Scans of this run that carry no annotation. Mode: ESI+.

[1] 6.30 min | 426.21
285.147 40
313.142 64
331.152 57
345.169 42
359.149 46
373.163 60
377.161 57
391.135 58
391.174 100
409.139 55

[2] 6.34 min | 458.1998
177.090 40
285.110 43
303.121 48
345.131 43
363.143 66
377.158 47
391.133 72
395.171 39
409.148 45
423.161 100

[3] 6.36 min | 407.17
241.120 22
269.116 25
283.131 28
311.126 28
329.137 26
361.163 22
375.143 22
389.154 37
389.203 21
407.166 100

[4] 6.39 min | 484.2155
191.106 42
311.126 42
343.152 45
371.148 45
389.157 66
403.176 54
417.153 60
431.214 39
449.179 100
467.193 57

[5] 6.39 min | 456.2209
315.157 56
329.137 56
343.152 56
361.126 68
375.138 54
389.162 78
393.146 54
403.175 81
421.135 77
421.192 100

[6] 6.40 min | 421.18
109.064 72
135.080 68
151.075 62
189.090 64
269.115 62
283.131 78
325.142 100
343.153 97
359.182 68
403.171 94

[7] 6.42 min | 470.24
315.121 50
329.137 51
357.131 49
375.142 58
389.156 71
403.133 66
417.195 64
421.145 56
435.155 100
435.204 62

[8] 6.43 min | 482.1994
123.080 40
175.074 44
341.137 49
387.138 56
401.198 57
429.195 67
433.140 49
447.152 100
447.216 58
465.167 54

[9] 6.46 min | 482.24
109.064 47
123.080 49
369.169 52
387.138 53
419.163 48
429.192 62
433.141 57
447.147 57
447.201 100
465.165 60

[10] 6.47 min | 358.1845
175.111 73
201.127 37
217.122 37
227.106 34
229.121 69
245.116 47
263.127 100
291.121 77
309.131 50
358.186 39

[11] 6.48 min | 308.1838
109.101 4
137.132 8
154.049 66
168.065 15
182.080 10
216.101 6
230.117 6
244.132 6
290.173 47
308.184 100

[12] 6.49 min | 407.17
109.064 19
241.121 19
255.137 22
287.126 22
311.126 20
329.136 23
375.183 21
389.155 26
389.200 25
407.168 100

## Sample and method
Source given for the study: environmental samples
Acquired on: Q Exactive
Preparation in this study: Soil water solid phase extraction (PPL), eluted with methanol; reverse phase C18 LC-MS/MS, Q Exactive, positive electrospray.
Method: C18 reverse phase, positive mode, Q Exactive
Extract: solid phase extraction (PPL), methanol
Material: soil dissolved organic matter
Setting: Amazon rain-forest soil
Data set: Soil DOM
Repository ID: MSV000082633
